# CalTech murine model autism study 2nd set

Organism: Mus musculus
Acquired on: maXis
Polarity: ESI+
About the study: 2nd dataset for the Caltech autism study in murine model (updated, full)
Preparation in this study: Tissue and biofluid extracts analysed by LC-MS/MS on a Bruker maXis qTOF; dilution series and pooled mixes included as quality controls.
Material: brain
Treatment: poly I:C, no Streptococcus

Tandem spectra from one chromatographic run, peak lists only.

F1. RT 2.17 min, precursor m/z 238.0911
88.0379;47
116.9648;32
132.0954;35
134.0982;192
135.0864;30
145.0983;33
147.0007;66
151.0598;75
152.0634;29
165.8291;33
175.0296;29
192.0835;65
216.0883;39
238.0912;1000

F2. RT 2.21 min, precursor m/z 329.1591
76.0137;105
93.0659;102
133.0862;95
177.0336;98
182.0261;129
183.9879;153
184.0755;95
190.0382;95
195.0989;95
256.9428;95
257.0004;129
313.1650;108
325.1721;119
329.1577;1000

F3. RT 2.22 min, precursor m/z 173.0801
113.0963;116
131.9290;129
144.0831;107
149.9430;86
150.0147;481
173.0796;1000

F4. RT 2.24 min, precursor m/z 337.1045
136.0420;95
157.9945;95
166.0885;98
212.1280;98
228.0455;124
248.1181;127
261.1675;98
275.9874;116
287.2061;109
301.0188;124
303.1108;116
335.0926;113
335.2167;109
337.1064;1000

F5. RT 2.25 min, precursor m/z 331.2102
109.1009;56
127.0256;58
149.0631;156
149.0834;58
193.0134;56
196.1081;49
197.0728;52
243.0570;52
255.9977;56
265.0144;65
303.1080;52
312.1469;47
329.1939;100
331.2094;1000

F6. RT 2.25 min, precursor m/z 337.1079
165.1261;98
177.0101;104
203.0782;114
221.2218;111
232.1442;134
247.0875;107
258.0038;117
258.2079;107
263.0800;137
271.0147;153
286.1010;91
315.0817;91
335.1437;98
337.1044;1000

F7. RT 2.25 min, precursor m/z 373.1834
119.0484;86
124.0529;122
159.1187;76
192.0345;70
218.1081;91
237.0869;86
259.0533;78
312.2178;70
325.9411;109
343.0841;96
354.1680;68
359.1573;68
371.1161;83
373.1873;1000

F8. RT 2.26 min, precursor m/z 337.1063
96.0275;62
141.1258;58
152.0568;98
166.0971;71
190.9953;50
194.9879;60
245.0748;52
259.9794;60
262.9539;52
285.0303;50
297.0673;77
319.3062;75
335.1617;154
337.1061;1000

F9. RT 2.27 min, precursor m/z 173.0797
132.0061;76
141.0223;98
149.9424;128
150.0163;389
173.0803;1000

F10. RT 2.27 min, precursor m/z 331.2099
131.9695;91
133.0149;86
136.0583;77
149.0604;318
162.0178;160
185.0841;122
241.1337;86
253.0683;80
271.1082;77
295.1890;77
298.9366;130
329.1574;113
329.1993;210
331.2129;1000

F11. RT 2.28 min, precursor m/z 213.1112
127.0257;59
130.0371;55
147.0527;46
159.0612;40
162.0076;51
167.0923;42
169.0920;44
185.0262;48
190.9833;40
193.0134;59
195.1262;44
198.9776;79
200.8613;79
213.1108;1000

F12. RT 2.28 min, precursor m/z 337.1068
91.0530;72
128.9916;113
173.0077;62
189.0002;72
196.1443;59
220.1469;75
228.9073;67
231.1001;82
257.1870;75
279.0428;82
300.0306;75
317.0438;64
335.1001;64
337.1077;1000

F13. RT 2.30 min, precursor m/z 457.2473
86.0965;873
134.0452;560
201.1228;1000
202.1282;183
211.1459;208
229.1225;898
230.1240;155
326.1671;208
334.1918;605
334.6870;271
342.2073;310
344.1842;588
390.7097;187
419.1958;158

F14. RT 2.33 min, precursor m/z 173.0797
84.9596;114
128.0632;107
131.9331;81
131.9753;103
137.0966;96
139.0243;136
144.1376;78
147.0725;85
147.9960;103
149.9128;140
150.0163;1000
160.0640;122
162.9938;92
173.0802;856

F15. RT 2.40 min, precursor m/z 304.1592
97.0124;112
112.0798;143
182.9641;139
184.0257;112
184.1126;104
212.1067;108
221.0083;116
230.9992;131
246.1142;178
284.2567;158
287.0963;108
287.2619;108
302.1566;127
304.1556;1000

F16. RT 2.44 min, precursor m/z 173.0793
84.9365;145
106.0257;77
127.0792;137
141.0556;133
149.0312;145
150.0166;407
151.0500;73
173.0794;1000

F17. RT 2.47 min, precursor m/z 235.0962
105.0934;124
134.9738;127
141.0857;62
143.0201;110
149.0123;93
155.0298;72
158.9263;72
164.9408;89
191.1122;117
193.9764;62
199.1760;65
217.1056;58
232.0655;103
235.0952;1000

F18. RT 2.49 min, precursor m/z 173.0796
113.0014;100
116.0057;103
128.9874;63
130.0095;73
132.0040;82
143.9999;91
146.9950;88
148.9793;69
149.9483;97
149.9889;63
150.0137;91
151.9359;54
167.9531;106
173.0794;1000

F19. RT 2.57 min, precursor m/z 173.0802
100.9970;137
119.0036;107
132.0031;191
149.9422;84
154.9659;65
157.0194;115
160.9954;103
162.9670;99
173.0780;1000

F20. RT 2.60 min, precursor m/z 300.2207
119.0835;92
128.0712;456
139.0345;110
163.0389;120
173.9270;99
181.9913;110
188.0961;247
188.9067;95
211.0075;99
222.0587;226
273.0209;134
277.0358;102
297.9822;106
300.2206;1000

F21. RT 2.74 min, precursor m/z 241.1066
110.0811;118
142.0168;146
142.9494;118
170.9776;50
175.0442;91
198.0206;141
200.2055;91
241.1048;1000

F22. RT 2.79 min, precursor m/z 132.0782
86.0731;117
90.0586;167
97.0270;99
106.0298;113
112.9820;117
120.0288;194
129.0346;216
132.0752;1000

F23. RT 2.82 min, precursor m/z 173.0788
82.0267;70
115.0344;56
119.0000;62
122.0126;70
131.9333;62
132.0033;249
137.0944;65
143.0749;79
143.9981;65
150.0163;417
150.9694;100
154.9234;85
156.9819;70
173.0799;1000

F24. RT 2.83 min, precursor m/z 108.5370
96.0098;280
96.5026;140
97.5110;144
98.5114;1000
99.9478;76

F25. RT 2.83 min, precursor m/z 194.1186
125.9886;112
133.0636;116
135.0440;203
159.0229;95
164.9870;74
172.9926;91
176.0296;95
194.1214;1000

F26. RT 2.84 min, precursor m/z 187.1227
131.9831;93
141.0933;121
141.9961;90
143.9950;75
144.9907;77
145.9274;67
146.1010;95
156.0874;108
161.9759;62
165.0747;337
173.1185;108
174.0317;98
181.1273;103
187.1217;1000

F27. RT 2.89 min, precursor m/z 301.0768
107.0719;25
133.0603;28
200.1535;56
201.1621;25
214.0085;30
226.0881;24
240.0284;37
251.9069;30
254.9836;25
258.8086;35
263.0067;30
272.9711;25
299.1881;42
301.0761;1000

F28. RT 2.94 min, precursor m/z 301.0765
107.0834;500
128.0519;472
128.9633;486
162.0197;431
175.0383;597
185.0222;444
200.1541;1000
207.1647;528
232.1201;444
243.2416;403
266.1219;444
281.1697;458
291.1553;444
299.1666;806

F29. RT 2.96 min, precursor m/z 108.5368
87.0070;686
95.0059;941
96.0109;1000
105.0150;647

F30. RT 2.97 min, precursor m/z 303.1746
113.0589;1000
114.0633;115
118.0900;118
154.1590;108
179.0288;101
200.1485;340
201.1491;111
209.0343;118
216.1344;115
226.0184;118
252.2527;118
269.0461;104
279.0864;104
303.1743;833

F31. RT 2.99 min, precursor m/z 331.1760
76.1101;34
113.0273;50
113.0612;1000
114.0626;123
156.9713;31
163.0467;41
238.9834;39
271.9753;38
274.9078;31
277.0155;31
314.1898;35

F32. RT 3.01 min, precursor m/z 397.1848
93.0740;66
113.0616;50
173.0818;54
199.1484;58
236.8375;64
279.0291;56
294.2348;50
322.1483;48
323.9910;56
330.0446;62
335.0727;75
356.8286;58
387.7768;48
397.1871;1000

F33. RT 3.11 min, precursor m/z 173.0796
90.9024;85
113.1328;160
128.9829;71
131.9297;171
136.9327;71
149.9429;327
150.0119;60
155.0724;93
167.9512;174
173.0787;1000

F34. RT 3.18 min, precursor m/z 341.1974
101.0602;96
107.0474;49
119.0708;129
121.0668;60
147.0827;74
149.0597;333
163.1157;607
164.1117;57
205.1316;63
267.1246;1000
268.1272;207
285.1342;607
286.1374;67
323.1862;206

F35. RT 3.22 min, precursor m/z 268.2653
91.0918;44
95.0876;52
100.0776;166
135.0259;41
136.0597;75
150.9805;41
192.1624;50
195.0165;41
212.0681;50
219.1071;64
225.1476;50
229.2312;58
246.9151;55
268.2656;1000

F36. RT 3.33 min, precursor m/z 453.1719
89.0606;48
159.0147;50
163.1114;61
198.0943;46
223.0843;44
249.0848;57
256.9962;67
300.0768;59
361.1245;46
361.2061;50
415.7739;70
436.9821;48
451.2862;65
453.1771;1000

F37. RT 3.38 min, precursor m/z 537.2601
119.0862;732
120.0901;86
123.0560;1000
124.0611;74
129.0540;40
135.0826;295
136.0797;31
184.0764;32
203.1078;39
281.1394;218
415.2148;693
416.2139;215
461.1515;36
537.2618;79

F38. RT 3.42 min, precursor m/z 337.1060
89.0593;67
97.0642;64
136.0688;73
148.0062;62
174.9784;69
218.0811;62
219.9892;64
225.0224;62
234.0067;109
300.0779;162
317.2105;60
335.0583;60
335.2144;144
337.1089;1000

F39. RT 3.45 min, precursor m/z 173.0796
99.0014;67
113.0346;102
132.0030;74
142.9666;109
149.9916;92
150.0192;320
156.0960;63
167.9149;88
167.9497;109
171.0640;113
173.0804;1000

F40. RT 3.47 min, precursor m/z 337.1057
86.0615;81
131.0075;105
163.0330;102
192.9859;71
236.0838;74
262.9968;71
263.0841;74
298.2768;81
314.9025;77
317.2177;142
330.6774;96
335.0306;74
335.2354;121
337.1041;1000

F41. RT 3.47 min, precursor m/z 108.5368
77.9998;280
87.0060;213
96.5163;171
98.5139;1000
98.6339;52
105.5260;119

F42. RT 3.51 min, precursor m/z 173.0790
90.9030;40
101.0262;101
108.9876;67
122.0114;61
130.0401;89
130.0593;73
149.0019;64
149.8983;89
149.9522;89
150.0141;190
151.9429;125
166.0163;52
173.0795;1000

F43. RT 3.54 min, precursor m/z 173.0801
106.0339;85
114.9496;145
131.9334;265
143.0720;150
148.9709;81
149.9399;218
150.0171;316
159.0390;179
162.0087;98
168.0310;171
173.0804;1000

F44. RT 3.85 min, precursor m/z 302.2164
81.0724;53
86.0939;46
104.1074;107
116.0524;54
131.0024;46
154.9481;44
184.0751;120
198.2231;87
213.1635;63
228.9816;46
240.1021;83
256.2139;116
285.1921;147
302.2163;1000

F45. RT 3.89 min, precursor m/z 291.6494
79.0520;407
91.0559;333
104.1088;938
118.9225;519
121.0980;889
184.0793;457
198.9694;346
200.1531;333
216.9871;346
240.1074;1000
249.1948;432
258.0414;543
263.1696;445
283.0721;346

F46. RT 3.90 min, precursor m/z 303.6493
83.0858;483
125.0020;466
158.0356;552
165.9834;793
172.9550;1000
182.0267;466
198.2236;552
209.1269;690
210.9628;552
240.1026;811
252.0526;828
256.2092;845
293.0188;500
302.1389;690

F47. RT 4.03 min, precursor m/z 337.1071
111.9702;73
134.9749;66
186.9910;96
197.0537;99
199.1135;86
221.9752;89
229.9760;99
240.0479;103
275.1429;96
279.0804;122
297.9813;116
298.0967;89
334.9681;76
337.1039;1000

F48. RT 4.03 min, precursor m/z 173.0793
83.0842;90
97.0455;98
114.0649;86
131.0204;109
132.0043;162
145.0865;132
146.9784;94
149.9423;184
150.0206;203
161.0699;98
163.0021;105
165.0518;120
169.9491;124
173.0806;1000

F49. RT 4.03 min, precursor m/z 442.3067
90.0571;57
132.0580;46
132.0780;733
149.0107;72
162.0258;52
182.9518;49
195.1193;59
249.1810;51
265.9886;75
336.0107;68
339.2301;64
372.0267;57
439.3793;60
442.3051;1000

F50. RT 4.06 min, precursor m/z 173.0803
132.0017;57
140.0208;60
149.9390;114
150.0141;117
152.1816;40
162.0075;77
167.9506;74
173.0799;1000

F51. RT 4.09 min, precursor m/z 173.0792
130.0841;56
149.9034;36
149.9312;69
150.0152;156
163.9870;97
167.9549;86
173.0796;1000

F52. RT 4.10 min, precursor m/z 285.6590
95.0850;286
112.9932;471
118.9111;260
126.0052;294
154.9396;286
160.1180;286
167.0408;269
171.1069;277
180.9552;479
184.0722;1000
185.0921;328
243.9250;277
244.1459;311
277.1472;529

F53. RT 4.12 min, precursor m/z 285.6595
112.9919;467
126.0658;355
167.0434;355
172.9562;689
184.0741;567
198.9664;1000
212.1047;355
228.9761;489
230.9618;322
258.0499;311
265.1336;355
268.1499;411
277.1577;867
284.1405;333

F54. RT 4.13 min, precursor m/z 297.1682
93.0681;374
95.0854;434
162.9504;482
172.9536;952
184.0710;1000
193.0949;458
200.2014;361
205.9149;385
239.2451;410
256.0058;530
274.0168;554
276.9428;398
277.1593;603
293.1511;614

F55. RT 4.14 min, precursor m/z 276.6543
104.1061;750
111.0671;750
154.9404;844
167.1121;782
184.0708;1000
192.9595;719
210.9658;906
216.9872;687
224.0347;906
225.0305;719
229.9919;625
240.8229;782
246.9893;906
256.0095;719

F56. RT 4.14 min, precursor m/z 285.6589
104.1063;548
116.9827;524
136.9356;1000
171.9980;857
184.0742;762
199.9732;643
242.1957;952
257.0031;952
263.9996;595
266.1685;619
268.1682;595
270.1769;643
276.8716;810
284.1462;667

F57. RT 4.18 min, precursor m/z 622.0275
175.8249;30
245.9339;33
264.2690;25
267.9485;24
351.9538;31
352.9485;29
373.9623;27
393.9716;42
413.9832;38
415.9684;32
476.0009;50
477.9893;29
540.0070;34
622.0291;1000

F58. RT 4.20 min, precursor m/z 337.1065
87.0460;127
88.0342;109
125.0258;102
149.1368;92
172.1138;102
249.1792;81
265.1660;88
271.1028;81
276.2015;106
289.1505;102
304.0619;141
318.9784;120
335.2239;166
337.1063;1000

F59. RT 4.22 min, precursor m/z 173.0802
84.9596;49
109.0003;47
120.9613;51
131.9309;63
132.0893;45
148.9843;61
150.0144;129
156.1655;41
157.0091;45
173.0815;1000

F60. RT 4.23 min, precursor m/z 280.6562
88.0380;836
89.0445;563
90.0445;582
95.0829;527
136.9315;673
154.9447;873
190.9558;618
210.9696;764
240.0982;655
245.0274;636
261.0471;836
269.1111;618
269.1386;636
279.1027;1000

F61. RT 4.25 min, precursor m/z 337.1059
120.0799;108
124.0690;115
143.0508;90
150.9712;101
178.1306;112
230.1553;90
290.8572;104
294.1253;166
301.0418;108
319.1353;97
331.2008;90
335.1498;166
335.2303;151
337.1080;1000

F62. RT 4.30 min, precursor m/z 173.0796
122.0208;131
148.9453;68
149.9385;347
155.0252;106
159.0278;68
165.0028;97
173.0791;1000

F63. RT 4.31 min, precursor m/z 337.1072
86.0963;131
104.1052;95
131.0895;73
164.1063;87
180.0385;109
241.0864;120
243.0122;113
252.9415;80
282.9083;80
283.9648;76
326.6557;120
328.1983;95
332.8611;105
337.1061;1000

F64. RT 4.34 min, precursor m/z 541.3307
104.1069;445
105.1109;49
146.9837;45
180.9556;39
184.0733;33
216.9790;41
339.2926;102
475.2160;49
485.2661;700
486.2687;111
504.3438;124
505.3512;36
507.5040;71
541.3311;1000

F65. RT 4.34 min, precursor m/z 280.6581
104.1096;187
112.9927;253
154.9474;232
162.9504;199
163.0166;158
167.0483;299
180.9613;307
184.0739;1000
192.1420;158
216.9834;154
228.9833;261
240.1027;340
262.1505;320
269.1630;149

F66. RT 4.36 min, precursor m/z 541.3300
86.0941;97
104.1070;863
146.9845;113
184.0766;161
339.2202;69
339.2937;105
451.4930;49
475.2038;119
485.2650;680
486.2690;127
498.4932;70
504.2785;61
504.3465;109
541.3298;1000

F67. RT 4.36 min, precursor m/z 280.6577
104.1056;153
125.0019;199
136.9336;189
154.9479;194
158.0418;352
162.9509;204
163.0161;209
167.0361;322
182.9879;168
184.0741;1000
211.0178;163
240.0948;332
256.9584;214
272.1606;189

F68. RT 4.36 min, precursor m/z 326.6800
112.9885;180
118.9149;177
131.0010;161
136.9302;103
167.0464;135
184.0736;138
258.0346;96
273.0243;125
290.1637;1000
292.1684;138
310.1739;109
310.3130;505
318.3434;109
326.6806;161

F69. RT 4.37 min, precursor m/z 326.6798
93.0715;109
149.0178;109
159.0206;109
213.9875;116
227.0759;109
239.0651;123
240.1100;112
272.1562;109
281.1589;138
284.2451;138
290.1620;1000
310.2847;167
310.3125;203
311.3126;127

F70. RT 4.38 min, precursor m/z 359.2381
81.0687;79
104.1037;82
130.0693;84
146.0324;105
184.0769;153
198.2212;242
239.0509;79
239.1835;87
256.2163;326
261.9958;95
263.0856;74
314.1810;84
332.9241;79
359.2365;1000

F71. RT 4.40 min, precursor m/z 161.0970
115.9620;67
119.0383;88
127.0415;61
143.0891;100
145.0291;61
145.0655;52
146.0601;55
161.0985;1000

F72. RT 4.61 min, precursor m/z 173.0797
122.0199;121
125.9683;121
129.0714;71
131.9191;121
132.0043;196
143.9631;85
149.9379;196
150.0182;312
164.0170;94
167.9518;85
173.0786;1000

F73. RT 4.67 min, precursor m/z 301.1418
137.0957;49
152.1116;62
188.9949;51
210.9969;51
238.9680;55
241.9938;51
245.1137;55
250.0046;81
261.1228;102
275.0481;68
282.2524;62
297.0822;87
299.1698;51
301.1454;1000

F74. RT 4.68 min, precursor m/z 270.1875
130.0648;100
137.0365;44
172.1144;211
184.1149;413
185.1165;59
188.0026;43
198.1307;70
200.1461;187
201.1514;44
214.1615;354
242.1913;755
243.1909;210
244.2657;48
270.1869;1000

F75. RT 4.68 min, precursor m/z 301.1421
84.0802;59
93.0727;61
119.9908;53
139.0471;47
165.9570;51
183.0984;57
219.9947;59
226.2574;49
258.2787;123
266.2250;63
282.2452;61
284.2606;45
287.3182;45
301.1406;1000

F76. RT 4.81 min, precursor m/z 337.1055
162.1281;56
164.9324;59
215.9599;59
227.0829;67
248.0062;84
249.1853;59
254.1001;56
265.0251;90
265.9802;81
271.0359;73
295.2381;67
301.0179;98
316.1600;78
337.1052;1000

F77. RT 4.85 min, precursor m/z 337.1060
83.0845;65
137.0632;100
184.0740;65
194.9336;73
214.9453;54
219.9922;84
221.1123;86
225.0797;59
226.2575;57
239.1391;54
269.0053;67
286.9449;54
299.9573;92
337.1086;1000

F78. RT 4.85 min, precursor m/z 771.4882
244.1322;40
627.5297;42
627.5702;51
685.3775;39
686.3965;46
702.9611;38
705.6965;37
767.5546;43
768.5433;52
769.0593;34
769.1475;29
769.5320;33
769.8668;30
771.4852;1000

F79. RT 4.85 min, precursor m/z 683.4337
135.0072;34
215.0903;31
225.0996;31
237.1073;42
243.2913;31
271.1523;48
428.2088;50
435.2283;34
569.7855;32
606.5612;33
630.6703;36
639.2836;31
680.4926;60
683.4345;1000

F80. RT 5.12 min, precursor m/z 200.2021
84.0809;103
131.0014;93
141.1216;86
173.1402;272
179.0247;83
185.0964;100
190.0978;86
200.2038;1000

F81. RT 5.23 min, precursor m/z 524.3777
104.1066;291
133.0859;118
184.0733;692
341.3034;581
420.7405;132
421.2762;125
425.9699;122
428.0011;125
506.3565;193
508.3050;172
510.0084;162
520.6661;132
521.3801;169
524.3726;1000

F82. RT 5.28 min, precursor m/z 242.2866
85.0995;67
149.0058;76
200.1990;193
201.0056;83
226.0921;107
238.9772;49
242.2863;1000

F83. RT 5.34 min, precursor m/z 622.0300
245.1257;22
267.1293;27
288.9248;25
331.9508;27
357.9073;24
413.9787;71
455.9932;29
475.9928;59
477.9799;47
498.9066;25
540.0140;104
558.0212;23
619.3832;29
622.0308;1000

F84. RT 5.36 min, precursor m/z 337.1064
139.0365;46
222.9516;82
248.0079;79
258.0187;96
261.9249;55
276.9547;63
278.9171;68
289.1368;76
290.1429;87
303.6799;167
304.0032;90
313.2212;82
331.2103;98
337.1086;1000

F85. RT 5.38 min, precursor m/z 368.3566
106.0490;96
173.1346;115
177.0071;111
184.9460;133
203.0095;93
239.0025;85
287.2132;144
309.2776;1000
309.8819;122
310.2828;178
329.9707;148
333.1717;96
345.0990;96
366.2598;81

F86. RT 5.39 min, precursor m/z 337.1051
135.1198;131
205.0011;96
211.0694;96
242.9951;104
255.2470;131
273.1126;84
276.8850;139
309.0092;96
319.2969;108
331.2223;100
333.9525;127
335.1584;100
335.2466;155
337.1079;1000

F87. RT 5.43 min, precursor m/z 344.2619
163.0739;194
175.0400;130
189.9367;113
209.9655;120
220.9607;120
240.2720;232
298.0520;120
298.2573;222
298.9692;144
300.1145;123
327.2331;116
342.2425;127
342.3338;229
344.2609;1000

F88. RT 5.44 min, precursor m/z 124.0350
96.0377;567
106.0281;1000
115.0233;867

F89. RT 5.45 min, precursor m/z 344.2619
83.0831;511
86.9900;622
90.0376;778
97.1048;644
164.0520;600
172.0459;533
192.9630;622
202.9551;689
220.9621;600
240.2775;822
323.0588;533
327.2443;1000
342.0961;622
342.3393;1000

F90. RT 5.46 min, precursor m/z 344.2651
81.0687;105
87.0290;85
105.0322;85
164.0561;89
220.9633;117
232.9908;101
240.2688;480
252.2263;97
267.1924;89
283.2638;234
299.2654;109
325.2337;133
342.3425;472
344.2651;1000

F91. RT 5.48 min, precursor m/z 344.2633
77.0191;138
81.0667;142
83.0223;146
186.9873;109
223.1118;166
229.9707;130
240.2732;421
257.9957;121
267.1330;134
298.2448;113
298.2686;117
305.2480;138
342.2545;113
344.2659;1000
